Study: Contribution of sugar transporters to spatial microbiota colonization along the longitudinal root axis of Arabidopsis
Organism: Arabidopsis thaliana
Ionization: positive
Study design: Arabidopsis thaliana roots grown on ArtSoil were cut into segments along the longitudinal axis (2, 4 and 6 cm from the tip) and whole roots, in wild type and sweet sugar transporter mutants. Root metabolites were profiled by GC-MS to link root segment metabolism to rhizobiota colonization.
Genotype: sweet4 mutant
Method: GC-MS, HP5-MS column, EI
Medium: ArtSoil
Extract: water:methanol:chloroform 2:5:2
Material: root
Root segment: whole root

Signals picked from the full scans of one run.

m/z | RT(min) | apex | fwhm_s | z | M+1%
281.0 | 19.13 | 6.4e4 | 2 | 1 | 28
207.0 | 19.13 | 3.4e4 | 2 | - | -
295.1 | 19.13 | 2.2e4 | 2 | 1 | 29
430.1 | 19.13 | 2.1e4 | 2 | - | -
341.0 | 19.13 | 1.9e4 | 2 | 1 | 32
429.1 | 19.13 | 4.4e4 | 2 | - | -
503.2 | 19.13 | 2.2e4 | 2 | - | -
186.1 | 19.51 | 2.6e4 | 2 | 1 | 15
217.1 | 19.96 | 1.6e6 | 2 | 1 | 24
73.1 | 19.96 | 1.0e6 | 2 | 1 | 9
147.1 | 19.96 | 6.6e5 | 2 | 1 | 16
169.1 | 19.96 | 4.9e5 | 2 | 1 | 15
243.1 | 19.96 | 3.6e5 | 2 | 1 | 23
103.1 | 19.96 | 3.4e5 | 2 | 1 | 10
129.1 | 19.96 | 3.2e5 | 2 | 1 | 14
191.1 | 19.96 | 2.5e5 | 2 | 1 | 18
205.1 | 19.96 | 1.4e5 | 2 | 1 | 25
230.1 | 19.96 | 1.3e5 | 2 | - | -
189.1 | 19.96 | 1.2e5 | 2 | 1 | 23
229.1 | 19.96 | 1.0e5 | 2 | - | -
257.1 | 19.96 | 9.7e4 | 2 | 1 | 24
231.1 | 19.96 | 8.6e4 | 2 | - | -
157.0 | 19.96 | 8.3e4 | 2 | 1 | 14
117.0 | 19.96 | 7.7e4 | 2 | 1 | 11
143.0 | 19.96 | 5.8e4 | 2 | 1 | 15
155.1 | 19.96 | 5.3e4 | 2 | - | -
345.1 | 19.96 | 4.8e4 | 2 | 1 | 35
215.1 | 19.96 | 4.7e4 | 2 | - | -
306.1 | 19.96 | 3.3e4 | 2 | - | -
241.1 | 19.96 | 3.1e4 | 2 | - | -
233.1 | 19.96 | 3.0e4 | 2 | 1 | 28
232.1 | 19.96 | 2.9e4 | 2 | - | -
183.0 | 19.96 | 2.3e4 | 2 | 1 | 20
69.0 | 19.96 | 2.1e4 | 2 | - | -
101.0 | 19.96 | 2.1e4 | 2 | - | -
307.1 | 19.96 | 2.0e4 | 2 | 1 | 28
177.0 | 19.96 | 1.8e4 | 2 | 1 | 20
142.1 | 19.96 | 1.8e4 | 2 | - | -
199.1 | 19.96 | 1.8e4 | 2 | 1 | 18
361.2 | 19.96 | 5.1e6 | 2 | 1 | 35
437.2 | 19.96 | 8.8e5 | 2 | 1 | 39
271.1 | 19.96 | 6.5e5 | 2 | 1 | 25
451.3 | 19.96 | 3.8e5 | 2 | 1 | 40
319.2 | 19.96 | 3.3e5 | 2 | - | -
331.2 | 19.96 | 1.6e5 | 2 | 1 | 34
204.1 | 19.96 | 1.5e5 | 2 | - | -
221.1 | 19.96 | 1.5e5 | 2 | 1 | 23
320.2 | 19.96 | 1.3e5 | 2 | - | -
133.0 | 19.96 | 8.4e4 | 2 | 1 | 15
207.0 | 19.96 | 7.0e4 | 2 | 1 | 19
305.1 | 19.96 | 6.4e4 | 2 | - | -
321.2 | 19.96 | 5.9e4 | 2 | 1 | 25
259.1 | 19.96 | 5.8e4 | 2 | 1 | 24
203.1 | 19.96 | 5.2e4 | 2 | - | -
291.1 | 19.96 | 4.7e4 | 2 | - | -
450.3 | 19.96 | 4.0e4 | 2 | - | -
347.1 | 19.96 | 3.7e4 | 2 | 1 | 33
247.1 | 19.96 | 3.6e4 | 2 | 1 | 21
293.1 | 19.96 | 2.8e4 | 2 | 1 | 28
435.2 | 19.96 | 2.6e4 | 2 | - | -
227.1 | 19.96 | 2.2e4 | 2 | - | -
317.1 | 19.96 | 2.0e4 | 2 | - | -
145.1 | 19.96 | 2.0e4 | 2 | - | -
292.1 | 19.96 | 1.9e4 | 2 | - | -
355.1 | 19.97 | 1.3e5 | 2 | 1 | 36
429.1 | 19.97 | 9.9e4 | 2 | 1 | 43
281.0 | 19.97 | 7.9e4 | 2 | 1 | 28
295.1 | 19.97 | 3.7e4 | 2 | 1 | 29
341.0 | 19.97 | 2.6e4 | 2 | 1 | 34
503.2 | 19.97 | 2.2e4 | 2 | 1 | 52
239.2 | 20.02 | 1.9e4 | 1 | 1 | 20
239.2 | 20.11 | 2.5e4 | 2 | 1 | 18
185.1 | 20.58 | 5.0e4 | 2 | 1 | 13
361.2 | 20.58 | 2.5e4 | 2 | 1 | 31
204.1 | 20.67 | 3.6e4 | 2 | 1 | 23
361.2 | 20.67 | 2.7e4 | 2 | 1 | 33
355.1 | 20.74 | 1.2e5 | 2 | 1 | 37
221.1 | 20.74 | 1.1e5 | 2 | 1 | 23
429.1 | 20.74 | 9.7e4 | 2 | 1 | 41
281.0 | 20.74 | 9.1e4 | 2 | 1 | 28
73.1 | 20.74 | 8.2e4 | 2 | 1 | 10
207.0 | 20.74 | 6.1e4 | 2 | 1 | 24
295.1 | 20.74 | 3.7e4 | 2 | 1 | 31
503.2 | 20.74 | 3.6e4 | 2 | 1 | 48
341.0 | 20.74 | 2.9e4 | 2 | 1 | 35
369.1 | 20.74 | 1.8e4 | 2 | 1 | 41
431.1 | 20.74 | 3.0e4 | 2 | 1 | 31
267.2 | 21.12 | 2.6e4 | 1 | 1 | 21
267.2 | 21.20 | 2.9e4 | 3 | 1 | 22
148.0 | 21.21 | 2.5e4 | 3 | - | -
204.1 | 21.40 | 6.0e4 | 2 | 1 | 23
239.1 | 21.40 | 3.1e4 | 2 | 1 | 16
73.1 | 21.47 | 7.5e4 | 2 | 1 | 10
355.1 | 21.47 | 1.2e5 | 2 | 1 | 35
221.1 | 21.47 | 1.1e5 | 2 | 1 | 23
281.0 | 21.47 | 8.8e4 | 2 | 1 | 27
429.1 | 21.47 | 7.8e4 | 2 | 1 | 44
295.1 | 21.47 | 3.7e4 | 2 | 1 | 32
503.2 | 21.47 | 3.2e4 | 2 | 1 | 48
341.0 | 21.47 | 2.9e4 | 2 | 1 | 35
204.1 | 21.61 | 7.4e4 | 2 | 1 | 22
217.1 | 21.62 | 3.9e4 | 3 | - | -
191.0 | 21.63 | 2.7e4 | 2 | 1 | 21
324.2 | 21.95 | 1.6e5 | 1 | 1 | 28
73.1 | 21.95 | 1.5e5 | 2 | 1 | 10
361.2 | 21.95 | 1.5e5 | 1 | 1 | 32
217.1 | 21.95 | 1.2e5 | 2 | 1 | 24
169.1 | 21.95 | 4.7e4 | 2 | 1 | 15
271.1 | 21.95 | 4.4e4 | 2 | 1 | 24
129.0 | 21.95 | 4.1e4 | 2 | 1 | 16
243.1 | 21.95 | 4.0e4 | 2 | 1 | 24
103.1 | 21.95 | 3.4e4 | 2 | 1 | 13
205.1 | 21.95 | 2.2e4 | 2 | - | -
309.1 | 21.95 | 2.0e4 | 2 | 1 | 30
450.2 | 21.95 | 3.6e4 | 1 | 1 | 41
191.1 | 21.99 | 3.6e4 | 2 | - | -
204.1 | 21.99 | 1.8e5 | 2 | 1 | 22
73.1 | 22.15 | 8.0e4 | 3 | - | -
221.1 | 22.15 | 1.0e5 | 2 | 1 | 23
281.0 | 22.15 | 8.4e4 | 2 | 1 | 29
295.1 | 22.15 | 3.5e4 | 2 | 1 | 28
355.1 | 22.16 | 1.0e5 | 2 | 1 | 37
429.1 | 22.16 | 7.4e4 | 2 | 1 | 43
341.0 | 22.16 | 2.6e4 | 2 | 1 | 32
503.2 | 22.16 | 2.5e4 | 2 | 1 | 52
361.2 | 22.18 | 2.2e4 | 2 | 1 | 35
221.1 | 22.88 | 6.4e4 | 2 | 1 | 24
355.1 | 22.88 | 6.3e4 | 2 | 1 | 36
281.0 | 22.88 | 5.9e4 | 3 | 1 | 29
295.1 | 22.88 | 2.1e4 | 2 | - | -
341.0 | 22.88 | 1.8e4 | 2 | 1 | 35
429.1 | 22.88 | 4.5e4 | 2 | 1 | 45
297.1 | 23.06 | 2.3e4 | 2 | 1 | 28
129.0 | 23.33 | 2.5e4 | 2 | - | -
343.3 | 23.33 | 2.3e4 | 2 | 1 | 29
382.4 | 23.33 | 2.0e4 | 2 | 1 | 37
83.1 | 23.52 | 3.8e4 | 2 | 1 | 11
129.1 | 23.52 | 2.8e4 | 2 | - | -
255.2 | 23.52 | 2.6e4 | 2 | 1 | 23
133.1 | 23.52 | 1.8e4 | 3 | - | -
484.5 | 23.52 | 2.3e4 | 2 | 1 | 38
394.4 | 23.52 | 2.2e4 | 2 | 1 | 37
393.2 | 23.68 | 2.5e4 | 2 | 1 | 39
217.1 | 23.68 | 3.8e4 | 4 | - | -
221.1 | 23.71 | 4.7e4 | 3 | 1 | 26
281.0 | 23.71 | 4.3e4 | 3 | 1 | 33
355.1 | 23.71 | 4.3e4 | 3 | 1 | 38
429.1 | 23.71 | 3.1e4 | 3 | 1 | 44
129.1 | 23.92 | 1.7e5 | 2 | 1 | 18
73.1 | 23.92 | 6.1e4 | 3 | - | -
95.1 | 23.92 | 5.6e4 | 2 | - | -
121.1 | 23.92 | 5.6e4 | 2 | - | -
145.1 | 23.92 | 5.6e4 | 2 | - | -
75.0 | 23.92 | 4.8e4 | 3 | - | -
119.1 | 23.92 | 4.7e4 | 2 | - | -
107.1 | 23.92 | 4.6e4 | 2 | - | -
133.1 | 23.92 | 4.4e4 | 2 | - | -
159.1 | 23.92 | 4.2e4 | 2 | - | -
81.1 | 23.92 | 4.0e4 | 2 | 1 | 13
161.1 | 23.92 | 4.0e4 | 2 | - | -
109.1 | 23.92 | 3.7e4 | 2 | - | -
275.3 | 23.92 | 3.6e4 | 2 | 1 | 24
135.1 | 23.92 | 3.3e4 | 2 | - | -
149.1 | 23.92 | 3.1e4 | 3 | 1 | 15
143.1 | 23.92 | 3.1e4 | 2 | - | -
213.1 | 23.92 | 2.9e4 | 2 | - | -
93.1 | 23.92 | 2.8e4 | 2 | - | -
85.1 | 23.92 | 2.8e4 | 2 | 1 | 8
69.1 | 23.92 | 2.7e4 | 2 | - | -
71.1 | 23.92 | 2.6e4 | 2 | 1 | 11
120.1 | 23.92 | 2.6e4 | 2 | - | -
173.1 | 23.92 | 2.4e4 | 2 | - | -
91.1 | 23.92 | 2.3e4 | 2 | - | -
203.1 | 23.92 | 2.1e4 | 2 | - | -
97.1 | 23.92 | 2.1e4 | 2 | 1 | 13
123.1 | 23.92 | 2.1e4 | 2 | - | -
111.1 | 23.92 | 2.0e4 | 2 | 1 | 13
146.1 | 23.92 | 1.8e4 | 2 | - | -
83.1 | 23.92 | 1.8e4 | 2 | - | -
396.4 | 23.93 | 1.9e5 | 2 | 1 | 33
357.4 | 23.93 | 1.7e5 | 2 | 1 | 28
381.4 | 23.93 | 7.9e4 | 2 | 1 | 32
486.5 | 23.93 | 7.7e4 | 2 | 1 | 41
255.2 | 23.93 | 5.0e4 | 2 | 1 | 24
356.3 | 23.93 | 4.9e4 | 2 | - | -
105.1 | 23.93 | 3.5e4 | 2 | - | -
160.1 | 23.93 | 3.3e4 | 2 | - | -
163.1 | 23.93 | 3.2e4 | 2 | 1 | 16
79.1 | 23.93 | 2.4e4 | 3 | - | -
471.4 | 23.93 | 2.4e4 | 2 | 1 | 42
221.1 | 24.68 | 3.5e4 | 3 | 1 | 23
355.1 | 24.68 | 3.0e4 | 3 | 1 | 35
429.1 | 24.68 | 2.0e4 | 3 | - | -
361.2 | 24.69 | 1.0e5 | 3 | 1 | 33
217.1 | 24.69 | 5.8e4 | 4 | 1 | 24
73.1 | 24.69 | 5.2e4 | 4 | - | -
204.1 | 24.69 | 3.5e4 | 3 | - | -
437.2 | 24.69 | 2.1e4 | 3 | 1 | 39
221.1 | 25.85 | 2.2e4 | 4 | 1 | 23
355.1 | 25.85 | 1.9e4 | 4 | 1 | 38
